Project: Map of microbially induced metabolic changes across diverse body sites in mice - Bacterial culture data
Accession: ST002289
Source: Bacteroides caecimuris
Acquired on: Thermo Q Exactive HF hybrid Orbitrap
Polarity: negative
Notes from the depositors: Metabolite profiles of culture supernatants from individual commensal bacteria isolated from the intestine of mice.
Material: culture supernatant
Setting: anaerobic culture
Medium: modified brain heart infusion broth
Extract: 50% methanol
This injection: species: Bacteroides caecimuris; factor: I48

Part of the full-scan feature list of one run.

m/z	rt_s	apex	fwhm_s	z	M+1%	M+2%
369.224	450	1.3e4	5	-	-	-
157.870	451	1.1e5	8	-	-	-
159.869	451	5.8e4	4	-	-	-
180.878	451	3.4e4	8	-	-	-
358.197	451	2.6e4	11	-	-	-
153.031	451	2.3e4	4	-	-	-
265.118	451	1.9e4	5	-	-	-
401.128	451	1.2e5	5	1	16	-
178.880	451	8.5e4	7	-	-	-
245.095	451	4.5e4	50	-	-	-
105.960	451	3.7e4	42	-	-	-
469.115	451	1.3e4	5	-	-	-
166.053	452	8.0e4	70	-	-	-
98.971	452	3.5e4	25	-	-	-
332.107	452	1.7e4	49	-	-	-
105.989	453	6.3e4	61	-	-	-
373.004	453	6.1e4	3	-	-	-
111.020	453	3.5e4	5	-	-	-
372.212	453	2.2e4	9	1	22	-
235.108	453	2.2e4	5	-	-	-
398.189	453	1.4e4	8	-	-	-
85.999	454	1.4e4	40	-	-	-
298.176	454	9.1e4	5	1	17	-
284.098	454	4.5e4	58	1	11	-
366.163	454	1.3e4	7	-	-	-
113.008	455	3.8e4	2	-	-	-
210.124	455	2.6e4	4	-	-	-
392.181	455	2.2e4	4	-	-	-
396.031	455	2.0e4	4	-	-	-
187.999	456	1.3e4	8	-	-	-
193.072	457	4.0e4	5	-	-	-
120.012	457	1.5e4	8	-	-	-
210.087	457	1.1e5	5	1	8	-
113.007	457	6.7e4	4	-	-	-
452.921	457	4.0e4	11	-	-	-
477.231	457	3.6e4	7	1	25	-
520.908	457	2.0e4	11	-	-	-
278.074	457	1.8e4	5	-	-	-
249.962	457	1.7e4	15	-	-	-
524.253	457	1.5e4	4	-	-	-
384.933	458	7.4e4	11	1	7	-
240.098	458	1.4e4	6	-	-	-
429.233	458	1.3e4	5	-	-	-
265.118	459	2.5e4	5	-	-	-
400.907	459	2.2e4	14	-	-	-
470.223	459	1.3e4	10	1	30	-
523.250	460	8.7e4	6	1	25	-
352.147	460	5.7e4	6	1	14	-
113.007	460	5.4e4	2	-	-	-
84.990	460	5.1e4	10	-	-	-
332.920	460	4.3e4	14	-	-	-
259.985	460	3.0e4	5	-	-	-
184.072	460	2.7e4	8	-	-	-
272.160	460	2.5e4	6	-	-	-
468.894	460	1.7e4	11	-	-	-
420.134	460	1.5e4	5	-	-	-
257.077	460	8.1e4	4	1	8	-
112.963	460	6.6e4	7	-	-	-
586.285	460	2.3e4	4	1	28	-
329.043	460	1.7e4	5	-	-	-
392.181	460	1.6e4	4	-	-	-
292.139	461	1.5e4	45	1	16	-
255.095	462	9.3e4	5	1	9	-
226.130	462	4.8e4	4	-	-	-
324.191	462	3.2e4	8	1	17	-
328.113	462	1.8e4	4	-	-	-
323.082	462	1.7e4	5	-	-	-
401.238	462	1.6e4	5	1	21	-
381.212	462	1.3e4	5	-	-	-
357.213	463	2.5e4	5	1	15	-
553.228	463	1.5e4	10	1	35	-
401.128	463	4.7e4	17	1	18	-
344.181	463	3.2e4	5	1	17	-
159.868	463	1.9e4	3	-	-	-
502.265	463	1.4e4	5	1	23	-
415.197	464	3.7e4	5	1	23	-
219.080	464	3.4e4	4	-	-	-
249.807	464	2.1e4	5	-	-	-
283.053	464	1.4e4	5	-	-	-
221.092	465	8.6e4	4	1	12	-
215.066	465	8.4e4	5	1	7	-
156.077	465	7.0e4	4	-	-	-
470.187	465	4.1e4	5	1	19	-
359.132	465	1.7e4	5	-	-	-
312.116	465	1.3e4	5	-	-	-
244.129	466	1.2e5	5	1	10	-
113.007	466	5.4e4	5	-	-	-
588.195	466	3.5e4	4	-	-	-
193.072	466	2.0e4	6	-	-	-
299.121	466	1.1e5	8	1	10	-
243.061	466	5.4e4	5	-	-	-
228.098	466	3.6e4	5	-	-	-
309.132	466	3.1e4	5	-	-	-
237.098	466	2.1e4	5	-	-	-
243.145	466	2.0e4	5	-	-	-
401.067	466	1.7e4	5	-	-	-
523.213	466	1.5e4	6	1	29	-
332.138	466	1.4e4	5	-	-	-
367.108	466	1.3e4	5	-	-	-
490.236	467	5.9e4	2	-	-	-
112.963	467	4.5e4	12	-	-	-
159.869	467	3.1e4	4	-	-	-
363.187	467	2.8e4	5	1	15	-
409.168	467	2.1e4	6	-	-	-
358.171	467	2.0e4	5	1	21	-
505.297	467	1.4e4	5	-	-	-
363.177	468	9.3e4	5	1	16	-
251.102	468	6.8e4	4	1	10	-
730.375	468	6.0e4	4	1	34	-
409.182	468	4.3e4	5	1	17	-
474.208	468	3.7e4	3	-	-	-
395.228	468	1.8e4	5	1	25	-
272.160	468	1.7e4	5	-	-	-
113.009	468	1.6e4	3	-	-	-
511.215	469	5.5e4	5	1	25	-
113.007	469	4.4e4	7	-	-	-
544.275	469	1.3e4	7	1	33	-
258.144	470	1.0e5	5	1	10	-
285.105	470	6.3e4	8	1	9	-
249.807	470	2.3e4	5	-	-	-
326.132	470	1.4e4	4	-	-	-
495.187	470	6.6e4	5	1	22	-
287.067	470	4.1e4	4	-	-	-
382.158	470	2.4e4	5	1	21	-
357.213	470	1.9e4	5	-	-	-
366.163	470	1.5e4	4	-	-	-
316.186	471	1.1e5	4	1	13	-
255.095	471	9.3e4	4	1	8	-
331.106	472	1.1e5	5	-	-	-
455.100	472	2.8e4	5	1	14	-
358.124	472	2.3e4	5	1	19	-
159.869	473	5.5e4	11	-	-	-
429.233	473	1.3e4	5	-	-	-
157.870	473	1.2e5	14	-	-	-
178.880	473	1.2e5	15	-	-	-
247.808	473	9.7e4	14	-	-	-
180.878	473	5.3e4	12	-	-	-
249.807	473	4.5e4	8	-	-	-
113.007	473	3.4e4	8	-	-	-
121.913	473	3.0e4	15	-	-	-
462.183	473	2.2e4	4	-	-	-
415.218	473	2.1e4	5	1	17	-
279.097	473	2.0e4	4	-	-	-
292.129	473	1.5e4	5	-	-	-
432.172	474	2.5e4	4	-	-	-
508.188	474	2.2e4	3	-	-	-
478.178	475	1.2e5	4	1	19	9
281.110	475	7.1e4	5	1	9	-
316.132	475	4.8e4	4	1	22	-
531.258	475	1.8e4	3	-	-	-
123.911	475	1.6e4	14	-	-	-
468.149	475	1.5e4	3	-	-	-
349.098	475	1.3e4	5	-	-	-
249.090	476	5.6e4	7	1	10	-
406.160	476	1.5e4	32	-	-	-
512.270	476	8.0e4	5	1	26	-
324.080	476	4.7e4	4	1	12	-
356.181	476	2.7e4	10	1	14	-
316.113	476	2.7e4	4	-	-	-
390.165	476	2.3e4	17	-	-	-
273.087	476	1.9e4	4	1	20	-
469.203	476	1.6e4	5	1	24	-
327.129	476	1.5e4	4	-	-	-
224.802	477	1.1e5	14	-	-	-
346.142	477	9.4e4	4	1	14	-
293.113	477	6.6e4	5	1	14	-
348.155	477	2.9e4	3	-	-	-
226.799	477	2.1e4	11	-	-	-
468.280	477	2.0e4	5	1	26	-
228.797	477	1.6e4	12	-	-	-
134.864	478	8.0e4	10	-	-	-
258.145	478	7.1e4	4	1	12	-
251.102	478	7.0e4	5	1	14	-
302.171	478	5.7e4	4	1	12	-
134.865	478	5.5e4	10	-	-	-
338.132	478	3.5e4	4	-	-	-
226.801	478	3.5e4	14	-	-	-
98.906	478	1.3e4	13	-	-	-
576.232	478	1.3e4	4	-	-	-
206.102	479	4.9e4	6	1	9	-
136.862	479	3.3e4	11	-	-	-
431.249	479	2.8e4	4	-	-	-
687.417	479	1.3e4	7	1	27	-
242.077	479	8.8e4	5	1	9	-
241.079	479	8.4e4	3	-	-	-
378.176	479	4.5e4	3	-	-	-
303.166	479	3.7e4	4	-	-	-
349.171	479	2.8e4	6	-	-	-
212.114	479	2.0e4	3	-	-	-
544.242	479	1.9e4	3	-	-	-
415.160	479	1.8e4	3	-	-	-
146.082	479	1.4e4	6	-	-	-
408.080	479	1.4e4	26	-	-	-
310.176	479	1.3e4	7	-	-	-
313.114	479	1.3e4	4	-	-	-
344.181	480	4.5e4	5	1	15	-
395.153	480	2.4e4	3	-	-	-
314.132	480	2.0e4	3	-	-	-
449.202	480	1.7e4	2	-	-	-
438.234	481	6.9e4	4	1	21	-
